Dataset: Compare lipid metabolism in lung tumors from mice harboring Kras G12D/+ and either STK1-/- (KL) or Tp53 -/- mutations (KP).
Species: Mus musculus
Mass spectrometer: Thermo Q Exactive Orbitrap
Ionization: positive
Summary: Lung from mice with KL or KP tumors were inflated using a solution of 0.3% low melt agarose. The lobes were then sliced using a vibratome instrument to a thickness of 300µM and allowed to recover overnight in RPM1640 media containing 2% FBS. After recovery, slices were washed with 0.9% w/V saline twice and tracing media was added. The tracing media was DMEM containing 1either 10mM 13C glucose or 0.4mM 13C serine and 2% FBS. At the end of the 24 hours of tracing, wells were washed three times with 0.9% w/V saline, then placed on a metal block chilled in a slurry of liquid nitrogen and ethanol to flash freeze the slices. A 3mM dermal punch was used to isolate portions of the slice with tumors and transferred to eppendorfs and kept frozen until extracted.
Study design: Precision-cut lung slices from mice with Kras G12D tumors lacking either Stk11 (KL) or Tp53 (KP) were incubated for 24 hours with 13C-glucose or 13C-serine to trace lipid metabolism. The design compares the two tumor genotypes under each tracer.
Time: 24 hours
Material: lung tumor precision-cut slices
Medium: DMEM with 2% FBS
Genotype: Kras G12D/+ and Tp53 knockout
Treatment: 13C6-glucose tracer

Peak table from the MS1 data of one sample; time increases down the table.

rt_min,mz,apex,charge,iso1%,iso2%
11.80,716.557,2.7e6,-,-,-
11.80,822.599,2.4e6,1,48,-
11.80,823.748,2.3e6,-,-,-
11.80,927.810,1.4e6,-,-,-
11.81,840.574,4.6e6,1,72,25
11.81,928.833,2.5e6,1,62,-
11.81,946.784,1.9e6,-,-,-
11.81,768.553,1.8e6,-,-,-
11.81,700.540,1.5e6,-,-,-
11.81,836.597,1.3e6,-,-,-
11.82,814.594,5.3e6,-,-,-
11.82,1512.100,3.2e6,-,-,-
11.82,1550.156,3.1e6,-,-,-
11.82,931.841,1.7e6,1,59,-
11.82,1505.167,1.0e6,-,-,-
11.83,828.550,5.2e6,1,58,-
11.83,1496.066,3.5e6,1,133,-
11.83,704.557,1.6e6,-,-,-
11.83,740.558,1.5e6,1,68,-
11.83,843.584,1.2e6,-,-,-
11.83,768.581,9.9e5,-,-,-
11.83,1452.099,7.2e6,1,106,46
11.83,1529.121,4.8e6,1,53,36
11.83,831.561,1.5e6,-,-,-
11.84,1527.109,6.6e6,-,-,-
11.84,1573.091,2.2e6,1,89,-
11.84,1600.171,1.8e6,-,-,-
11.84,737.609,1.7e6,-,-,-
11.84,1605.187,1.6e6,-,-,-
11.84,1504.164,1.5e6,-,-,-
11.84,1598.166,1.4e6,-,-,-
11.84,1502.157,8.1e5,-,-,-
11.85,731.590,3.4e6,-,-,-
11.85,1574.164,2.7e6,1,114,-
11.85,775.559,2.0e6,1,74,105
11.85,728.580,1.9e6,-,-,-
11.85,1602.176,1.3e6,1,140,-
11.85,736.606,1.2e6,-,-,-
11.85,771.544,1.1e6,-,-,-
11.85,1506.169,9.8e5,-,-,-
11.85,1449.070,9.7e5,-,-,-
11.86,1503.109,8.0e6,-,-,-
11.86,1505.123,7.6e6,1,61,29
11.86,1570.085,1.8e6,1,94,-
11.86,1553.111,1.3e6,-,-,-
11.87,1546.084,4.0e6,1,103,-
11.87,804.551,3.3e6,1,56,-
11.87,801.632,2.8e6,1,40,-
11.87,1498.141,1.3e6,-,-,-
11.87,1500.144,1.3e6,1,126,-
11.88,1552.172,5.4e6,1,122,107
11.88,1549.091,5.1e6,1,97,-
11.88,692.547,3.2e6,1,46,-
11.88,694.555,3.0e6,1,42,79
11.88,779.572,1.9e6,1,48,66
11.88,1582.190,1.8e6,1,66,59
11.88,734.600,1.8e6,-,-,-
11.88,774.555,1.6e6,-,-,-
11.88,773.551,1.6e6,-,-,-
11.88,734.511,1.0e6,-,-,-
11.89,1528.111,3.7e6,-,-,-
11.89,1472.105,2.7e6,1,84,-
11.89,778.635,1.2e6,-,-,-
11.89,1488.150,1.2e6,-,-,-
11.89,1535.124,1.1e6,-,-,-
11.90,698.569,3.0e6,1,53,93
11.90,1537.202,1.3e6,-,-,-
11.90,1448.105,5.6e6,1,115,-
11.90,772.527,3.3e6,-,-,-
11.90,1480.073,2.2e6,1,116,-
11.90,1463.027,7.9e5,-,-,-
11.91,777.633,5.8e6,-,-,-
11.91,1504.113,5.3e6,-,-,-
11.91,724.516,2.7e6,1,50,-
11.91,778.572,1.6e6,-,-,-
11.91,1511.128,1.5e6,-,-,-
11.91,1536.134,1.1e6,1,88,-
11.91,1533.126,8.9e5,-,-,-
11.92,1536.196,2.2e6,-,-,-
11.92,1487.141,1.1e6,-,-,-
11.92,1504.034,9.1e5,1,109,-
11.93,751.560,3.7e6,-,-,-
11.93,576.507,2.6e6,-,-,-
11.93,1456.138,1.2e6,1,115,-
11.94,1456.037,7.5e6,1,103,57
11.94,1450.118,7.0e6,1,94,-
11.94,753.566,4.8e6,1,68,76
11.94,1480.035,4.8e6,1,101,56
11.94,727.559,3.7e6,-,-,-
11.94,1453.130,3.7e6,1,103,-
11.94,725.552,2.7e6,-,-,-
11.94,749.553,2.5e6,-,-,-
11.94,1513.136,2.3e6,-,-,-
11.94,1459.145,1.8e6,1,45,63
11.94,842.626,1.7e6,1,66,-
11.94,602.513,1.6e6,-,-,-
11.94,1473.069,1.5e6,-,-,-
11.94,607.566,8.5e5,-,-,-
11.95,1483.048,4.6e6,1,76,50
11.95,1435.047,3.5e6,1,41,-
11.95,752.563,2.9e6,-,-,-
11.95,773.529,2.8e6,-,-,-
11.95,750.557,2.2e6,-,-,-
11.95,747.546,1.9e6,1,74,-
11.95,1482.084,1.3e6,-,-,-
11.95,724.549,1.3e6,-,-,-
11.95,763.507,9.1e5,-,-,-
11.95,1438.025,8.5e5,1,118,-
11.96,835.594,7.6e6,1,57,-
11.96,729.566,5.5e6,-,-,-
11.96,1432.036,5.0e6,1,63,46
11.96,599.503,4.9e6,1,37,-
11.96,648.496,2.9e6,-,-,-
11.96,699.582,1.8e6,-,-,-
11.96,578.513,1.4e6,-,-,-
11.96,882.600,1.0e6,-,-,-
11.96,1464.041,1.0e6,1,114,-
11.96,706.607,9.4e5,-,-,-
11.97,575.503,5.6e6,-,-,-
11.97,731.573,4.2e6,-,-,-
11.97,710.512,3.7e6,1,46,-
11.97,728.562,3.4e6,-,-,-
11.97,738.505,2.4e6,1,60,-
11.97,726.556,2.3e6,-,-,-
11.97,1448.067,2.2e6,1,64,48
11.97,757.580,2.2e6,-,-,-
11.97,701.590,2.0e6,-,-,-
11.97,731.542,1.2e6,-,-,-
11.97,1424.103,1.0e6,1,105,-
11.97,698.511,2.7e6,1,53,-
11.97,702.593,2.7e6,1,59,72
11.97,1548.098,2.3e6,-,-,-
11.97,700.586,2.3e6,-,-,-
11.97,723.545,2.0e6,-,-,-
11.97,781.621,1.8e6,-,-,-
11.97,932.846,1.2e6,-,-,-
11.97,707.609,1.1e6,-,-,-
11.97,927.811,9.5e5,-,-,-
11.97,531.462,7.9e5,-,-,-
11.98,730.571,2.7e6,-,-,-
11.98,727.537,2.2e6,1,48,-
11.98,1552.115,2.1e6,-,-,-
11.98,813.546,2.1e6,-,-,-
11.98,819.622,1.8e6,1,84,-
11.98,1619.171,1.6e6,-,-,-
11.98,1616.159,1.6e6,-,-,-
11.98,816.611,1.5e6,1,76,-
11.98,1623.186,1.1e6,-,-,-
11.98,816.573,1.0e6,-,-,-
11.99,1504.133,4.3e6,1,87,-
11.99,1595.170,4.0e6,1,98,64
11.99,830.567,1.8e6,1,59,-
11.99,823.634,1.8e6,1,64,64
11.99,712.527,1.6e6,-,-,-
11.99,1506.051,1.5e6,1,122,-
11.99,754.596,1.5e6,-,-,-
11.99,649.499,1.4e6,-,-,-
11.99,1187.750,1.2e6,-,-,-
11.99,815.561,1.1e6,-,-,-
11.99,1451.081,1.1e6,-,-,-
11.99,771.573,1.0e6,-,-,-
11.99,924.801,1.0e6,-,-,-
11.99,700.573,8.1e5,-,-,-
12.00,896.770,4.6e6,1,55,21
12.00,1507.140,3.6e6,1,84,-
12.00,756.603,1.6e6,-,-,-
12.00,822.632,1.2e6,-,-,-
12.00,934.822,1.1e6,-,-,-
12.00,772.558,1.1e6,-,-,-
12.01,1572.170,5.6e6,1,54,-
12.01,859.653,3.1e6,1,52,25
12.01,1551.111,3.1e6,-,-,-
12.01,1533.154,2.6e6,1,104,47
12.01,522.597,2.4e6,1,41,-
12.01,1553.122,2.2e6,1,106,-
12.01,757.606,1.7e6,-,-,-
12.01,1575.117,1.7e6,-,-,-
12.01,947.786,1.5e6,-,-,-
12.01,1620.175,1.3e6,1,98,-
12.01,1462.081,1.1e6,-,-,-
12.01,838.558,9.3e5,-,-,-
12.02,1433.077,9.7e5,-,-,-
12.02,1574.115,8.3e5,-,-,-
12.02,725.601,7.9e5,-,-,-
12.02,754.611,7.6e5,-,-,-
12.03,1474.123,5.0e6,1,84,-
12.03,889.021,3.4e6,2,130,-
12.03,1529.122,2.4e6,1,94,-
12.03,750.543,2.2e6,1,45,-
12.03,1266.849,2.0e6,-,-,-
12.03,1508.066,2.0e6,1,108,81
12.03,1498.121,1.7e6,1,81,-
12.03,755.599,1.4e6,-,-,-
12.03,788.519,1.3e6,-,-,-
12.03,627.535,1.2e6,-,-,-
12.03,906.790,1.1e6,1,64,-
12.03,781.590,1.0e6,-,-,-
12.03,1457.080,9.2e5,-,-,-
12.03,1487.164,9.0e5,-,-,-
12.04,512.197,6.2e6,1,25,-
